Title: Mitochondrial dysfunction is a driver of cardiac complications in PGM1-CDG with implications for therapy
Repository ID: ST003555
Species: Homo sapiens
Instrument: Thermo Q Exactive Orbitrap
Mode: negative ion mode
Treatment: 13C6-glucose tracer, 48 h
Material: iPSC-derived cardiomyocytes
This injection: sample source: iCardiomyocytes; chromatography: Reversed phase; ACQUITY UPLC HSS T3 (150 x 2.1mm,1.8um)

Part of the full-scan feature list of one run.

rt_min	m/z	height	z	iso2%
12.06	318.028	7.0e5	-	-
12.07	119.035	5.1e6	-	-
12.07	141.056	7.3e5	-	-
12.08	155.002	8.0e6	-	-
12.09	130.944	1.3e7	-	-
12.10	103.040	1.1e7	-	-
12.13	200.166	1.5e6	-	-
12.15	103.040	9.4e6	-	-
12.20	130.944	1.4e7	-	-
12.20	103.040	9.5e6	-	-
12.21	171.066	1.2e6	-	-
12.24	145.051	1.6e6	-	-
12.26	346.055	1.3e6	-	-
12.26	351.072	7.0e5	-	-
12.27	87.009	1.6e7	-	-
12.27	100.934	6.8e6	-	-
12.27	132.924	4.2e6	-	-
12.27	172.098	3.6e6	-	-
12.27	133.924	5.4e5	-	-
12.28	130.944	1.4e7	-	-
12.29	218.140	1.0e7	1	-
12.30	155.002	7.7e6	-	-
12.30	116.921	4.1e6	1	-
12.30	99.045	3.7e6	-	-
12.30	114.092	3.2e6	1	-
12.30	187.061	5.4e5	-	-
12.35	103.040	8.4e6	-	-
12.39	96.970	6.0e6	-	-
12.39	227.041	7.2e5	-	-
12.40	100.934	6.5e6	-	-
12.40	119.035	5.0e6	-	-
12.40	99.045	3.7e6	1	-
12.40	89.024	2.5e6	-	-
12.42	141.056	9.4e5	-	-
12.43	212.075	9.6e6	-	-
12.48	202.072	6.2e5	-	-
12.50	130.944	1.3e7	-	-
12.50	212.075	9.6e6	-	-
12.51	147.066	2.8e6	1	-
12.55	155.002	7.4e6	-	-
12.57	141.056	9.2e5	-	-
12.60	212.075	1.0e7	-	-
12.60	178.051	5.1e6	1	30
12.66	113.024	5.9e5	-	-
12.67	100.934	6.1e6	-	-
12.67	181.051	1.6e6	1	-
12.68	122.025	3.5e6	-	-
12.69	130.944	1.3e7	-	-
12.69	155.002	8.1e6	-	-
12.72	94.981	2.9e6	-	-
12.72	188.093	1.2e6	-	-
12.73	189.077	6.2e5	-	-
12.77	295.139	6.4e5	-	-
12.81	118.030	7.3e5	-	-
12.84	132.924	3.9e6	-	-
12.84	169.017	1.4e6	-	-
12.84	246.171	5.4e5	-	-
12.85	130.944	1.3e7	-	-
12.85	158.119	5.0e6	-	-
12.85	116.921	3.6e6	-	-
12.85	157.051	5.0e5	-	-
12.90	119.035	4.8e6	-	-
12.92	130.944	1.2e7	-	-
12.92	117.019	5.2e6	-	-
12.92	147.030	1.2e6	-	-
12.93	144.067	1.3e6	-	-
12.97	100.934	6.1e6	-	-
12.97	176.039	1.2e6	1	-
12.98	155.002	7.7e6	-	-
12.98	169.048	3.6e6	-	-
13.04	119.035	4.4e6	-	-
13.04	103.004	1.8e6	-	-
13.05	108.996	1.4e6	-	-
13.05	159.066	6.3e5	-	-
13.06	130.944	1.2e7	-	-
13.06	242.140	5.7e5	-	-
13.08	117.019	7.5e6	-	-
13.09	158.082	2.3e6	1	-
13.12	117.019	9.9e6	-	-
13.16	117.019	1.5e7	-	-
13.16	172.098	3.7e6	-	-
13.16	118.023	2.7e6	-	-
13.17	99.006	6.1e5	-	-
13.19	116.929	1.7e7	-	-
13.19	112.986	9.7e6	-	-
13.19	186.077	5.4e5	-	-
13.22	112.986	1.2e7	-	-
13.22	120.029	4.2e6	-	-
13.22	127.040	1.0e6	-	-
13.23	261.072	1.1e6	1	-
13.26	147.030	2.9e6	-	-
13.27	87.009	8.8e6	-	-
13.27	119.026	7.0e6	-	-
13.27	118.023	5.4e6	-	-
13.27	120.029	5.0e6	-	-
13.28	121.033	2.4e6	-	-
13.31	212.075	1.2e7	-	-
13.31	94.030	2.4e6	-	-
13.31	243.081	2.2e6	1	4
13.31	150.056	1.0e6	-	-
